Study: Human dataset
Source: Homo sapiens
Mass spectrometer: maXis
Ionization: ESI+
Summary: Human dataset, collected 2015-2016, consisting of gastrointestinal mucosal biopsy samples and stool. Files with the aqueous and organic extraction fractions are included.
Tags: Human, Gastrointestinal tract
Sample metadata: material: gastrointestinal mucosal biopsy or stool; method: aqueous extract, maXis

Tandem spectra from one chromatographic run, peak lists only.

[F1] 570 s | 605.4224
605.422 : 100
602.253 : 4
562.502 : 4
522.602 : 4
473.194 : 4
403.738 : 4
399.361 : 4
392.983 : 4
391.090 : 4
382.012 : 4
330.214 : 5
326.209 : 4
325.226 : 4
293.090 : 4
292.049 : 4
245.075 : 4
227.126 : 4
211.066 : 4
184.072 : 18
152.057 : 4
149.025 : 5
143.076 : 5

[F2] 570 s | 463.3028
463.303 : 100
448.914 : 5
424.050 : 5
365.067 : 6
343.806 : 5
337.154 : 10
328.154 : 5
309.879 : 5
294.316 : 5
287.947 : 5
286.226 : 6
255.128 : 6
244.789 : 5
239.036 : 5
217.928 : 6
201.134 : 5
187.879 : 5
175.963 : 5
174.897 : 5
154.012 : 6
133.062 : 5
111.041 : 5

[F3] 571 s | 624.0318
624.033 : 2
622.029 : 100
558.015 : 4
540.005 : 13
477.988 : 5
475.991 : 4
455.986 : 3
413.975 : 2
393.970 : 3

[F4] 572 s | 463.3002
463.301 : 100
401.788 : 6
380.149 : 6
373.274 : 6
356.869 : 7
325.233 : 7
312.338 : 6
311.311 : 6
294.315 : 13
292.298 : 6
287.967 : 8
230.931 : 6
230.074 : 8
201.080 : 7
194.078 : 6
184.079 : 11
156.022 : 6
155.008 : 13
152.998 : 7
135.937 : 7
133.055 : 6
105.069 : 6

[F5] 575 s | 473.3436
473.344 : 100
425.943 : 3
397.001 : 3
387.134 : 3
381.734 : 4
369.145 : 4
366.728 : 4
356.812 : 3
355.128 : 3
349.125 : 3
210.187 : 3
185.077 : 3
185.042 : 4
181.054 : 5
176.069 : 4
169.027 : 3
161.035 : 3
159.116 : 4
131.002 : 6
117.977 : 3
115.965 : 3
113.972 : 3

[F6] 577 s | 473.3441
473.343 : 100
421.096 : 5
414.918 : 5
406.163 : 6
378.823 : 5
298.076 : 5
269.138 : 5
245.066 : 5
223.964 : 5
214.931 : 5
211.069 : 5
201.074 : 5
184.067 : 9
183.071 : 5
173.030 : 5
170.057 : 5
164.950 : 5
157.014 : 6
153.008 : 6
152.051 : 5
115.962 : 13
113.887 : 5

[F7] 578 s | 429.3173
429.318 : 100
427.700 : 5
393.768 : 6
367.086 : 4
365.204 : 4
364.187 : 6
348.017 : 4
322.950 : 6
318.103 : 4
316.100 : 4
244.886 : 4
242.014 : 5
230.994 : 5
228.106 : 4
222.047 : 5
217.116 : 5
201.944 : 6
200.151 : 4
184.068 : 10
135.032 : 5
131.984 : 4
98.987 : 4

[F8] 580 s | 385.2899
385.291 : 100
343.331 : 7
339.216 : 8
324.322 : 13
321.212 : 13
303.888 : 7
275.077 : 8
241.038 : 7
226.174 : 7
219.963 : 7
181.030 : 8
178.984 : 9
176.990 : 8
169.102 : 7
163.018 : 7
161.969 : 9
156.885 : 7
151.986 : 8
150.991 : 9
144.994 : 7
139.981 : 8
98.981 : 7

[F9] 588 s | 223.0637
219.957 : 11
207.030 : 14
192.994 : 10
190.999 : 19
180.068 : 11
167.992 : 10
163.039 : 9
156.890 : 16
155.972 : 9
150.025 : 10
149.023 : 100
148.127 : 12
145.991 : 9
137.963 : 18
126.966 : 10
121.028 : 32
117.067 : 11
116.973 : 20
114.949 : 9
111.083 : 10
106.075 : 9
105.074 : 15

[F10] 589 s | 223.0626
220.902 : 9
217.925 : 10
210.011 : 9
208.082 : 9
201.094 : 9
200.967 : 10
174.899 : 12
167.071 : 10
159.126 : 12
158.971 : 9
155.092 : 16
154.941 : 11
153.953 : 9
151.105 : 10
150.027 : 43
149.023 : 100
139.002 : 9
135.014 : 10
121.104 : 17
113.938 : 9
96.939 : 10
96.053 : 13

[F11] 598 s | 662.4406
622.027 : 23
558.798 : 9
558.032 : 8
501.049 : 8
469.323 : 10
442.778 : 8
437.528 : 8
418.196 : 8
392.133 : 8
379.084 : 8
378.048 : 8
362.992 : 11
325.065 : 10
298.131 : 8
261.171 : 8
226.147 : 8
190.131 : 9
187.076 : 10
185.178 : 8
185.077 : 9
184.072 : 100
142.122 : 9

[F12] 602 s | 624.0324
624.032 : 3
622.029 : 100
558.016 : 4
540.005 : 13
477.988 : 6
475.994 : 3
455.986 : 2
413.977 : 2
393.970 : 4
331.954 : 2

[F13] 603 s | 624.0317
624.033 : 3
622.029 : 100
558.016 : 5
540.006 : 14
477.987 : 5
475.993 : 3
455.987 : 3
413.976 : 3
393.969 : 3

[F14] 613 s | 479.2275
479.226 : 100
472.801 : 5
470.211 : 5
410.831 : 5
356.065 : 5
353.000 : 7
342.245 : 5
334.752 : 6
221.138 : 5
216.013 : 5
215.937 : 5
195.966 : 5
189.046 : 5
188.086 : 6
183.015 : 6
182.992 : 5
180.998 : 6
161.012 : 5
150.991 : 5
141.975 : 5
136.058 : 7
99.023 : 5

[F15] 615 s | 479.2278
479.227 : 100
453.157 : 8
416.763 : 7
401.203 : 7
393.141 : 5
380.173 : 6
359.208 : 7
339.296 : 7
270.011 : 6
245.085 : 6
232.865 : 6
198.911 : 6
189.044 : 11
185.077 : 5
177.867 : 6
175.031 : 6
170.999 : 6
162.985 : 6
136.062 : 6
133.928 : 5
112.991 : 8
98.975 : 7

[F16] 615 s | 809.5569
809.555 : 90
790.947 : 12
788.528 : 13
561.263 : 13
488.304 : 16
475.744 : 16
473.194 : 13
456.124 : 12
451.779 : 13
397.243 : 14
368.089 : 13
363.212 : 14
235.064 : 15
226.118 : 13
205.086 : 13
184.073 : 100
148.885 : 13
136.074 : 14
131.073 : 12
129.101 : 19
120.086 : 20
92.041 : 13

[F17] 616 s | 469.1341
469.133 : 100
404.230 : 7
384.717 : 8
367.700 : 9
356.219 : 10
346.979 : 8
342.789 : 8
336.996 : 8
301.977 : 8
281.814 : 8
280.234 : 8
274.830 : 8
270.959 : 8
256.947 : 7
242.927 : 8
238.069 : 8
227.057 : 8
219.059 : 7
196.877 : 7
153.936 : 8
148.983 : 9
97.987 : 8

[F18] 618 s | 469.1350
469.134 : 100
452.704 : 5
449.269 : 6
432.855 : 5
431.826 : 6
391.299 : 6
384.734 : 7
355.079 : 5
339.291 : 8
322.984 : 7
296.938 : 5
294.844 : 5
282.956 : 6
258.936 : 5
241.915 : 5
237.940 : 5
237.049 : 6
220.031 : 6
206.931 : 6
173.873 : 6
150.971 : 6
142.940 : 6

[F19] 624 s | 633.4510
633.453 : 100
618.380 : 4
531.666 : 4
489.979 : 5
479.041 : 4
477.224 : 4
472.032 : 4
454.881 : 4
430.191 : 4
426.768 : 4
376.222 : 4
371.893 : 4
333.237 : 4
296.859 : 4
255.081 : 4
249.055 : 4
208.077 : 4
184.076 : 6
135.081 : 4
129.976 : 4
125.033 : 4
83.059 : 4

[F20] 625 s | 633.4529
633.452 : 100
591.661 : 8
507.714 : 9
499.214 : 8
446.870 : 8
438.285 : 8
394.924 : 8
375.940 : 8
367.753 : 8
367.262 : 7
361.967 : 8
349.223 : 7
335.134 : 9
326.076 : 7
322.258 : 10
275.203 : 7
261.154 : 8
221.138 : 9
219.177 : 8
184.071 : 14
156.902 : 11
138.063 : 8

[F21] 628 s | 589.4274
589.427 : 100
571.043 : 12
558.013 : 13
540.003 : 10
493.037 : 9
471.116 : 10
430.756 : 10
430.278 : 9
427.869 : 10
387.251 : 11
383.015 : 9
372.817 : 11
362.076 : 11
314.868 : 9
311.257 : 10
263.076 : 11
244.895 : 10
239.943 : 10
238.041 : 10
203.999 : 11
156.887 : 10
136.034 : 12

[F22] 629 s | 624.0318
624.032 : 3
622.029 : 100
558.014 : 5
540.005 : 11
477.987 : 6
475.992 : 4
455.985 : 2
413.975 : 2
393.970 : 3

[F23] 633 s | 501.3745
501.373 : 100
451.192 : 5
436.884 : 4
428.100 : 4
415.194 : 5
394.261 : 4
346.853 : 4
342.025 : 4
333.952 : 5
331.212 : 4
324.979 : 4
321.005 : 4
318.671 : 5
243.088 : 4
213.924 : 4
209.087 : 5
190.092 : 4
184.070 : 4
154.944 : 4
151.150 : 5
146.966 : 4
117.070 : 5

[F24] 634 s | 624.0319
624.031 : 3
622.029 : 100
558.015 : 4
540.005 : 14
477.987 : 6
475.993 : 4
455.987 : 3
415.971 : 2
413.976 : 2
393.970 : 4
351.959 : 2
331.952 : 3

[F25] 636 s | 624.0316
624.032 : 2
622.029 : 100
558.015 : 4
540.004 : 15
477.987 : 6
475.993 : 4
455.985 : 3
413.976 : 2
393.970 : 3

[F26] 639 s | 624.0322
624.032 : 2
622.029 : 100
558.015 : 5
540.005 : 13
477.990 : 5
475.992 : 3
455.987 : 3
415.969 : 2
413.977 : 2
393.970 : 3

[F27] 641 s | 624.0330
624.032 : 2
622.029 : 100
558.015 : 4
540.004 : 13
477.989 : 4
475.992 : 3
455.987 : 3
393.970 : 4
331.952 : 2

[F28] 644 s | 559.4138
559.415 : 100
533.111 : 7
478.145 : 7
477.984 : 7
468.127 : 7
419.261 : 8
414.906 : 9
351.194 : 8
334.930 : 7
330.156 : 8
297.969 : 8
296.814 : 8
294.043 : 7
280.111 : 7
254.963 : 7
249.084 : 9
240.877 : 7
184.079 : 7
168.031 : 8
163.908 : 9
142.025 : 7
121.100 : 8

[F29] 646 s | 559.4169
559.415 : 100
545.570 : 9
478.336 : 8
477.050 : 8
443.816 : 9
420.329 : 8
411.097 : 9
395.122 : 11
382.196 : 9
380.021 : 8
327.122 : 8
322.133 : 11
319.161 : 9
290.028 : 9
283.097 : 8
268.800 : 8
255.122 : 9
233.096 : 8
213.932 : 8
205.858 : 8
201.108 : 11
162.851 : 11

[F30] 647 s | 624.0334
624.030 : 3
622.029 : 100
558.015 : 5
540.004 : 13
477.987 : 6
475.992 : 3
455.986 : 3
415.971 : 2
413.975 : 3
393.969 : 3
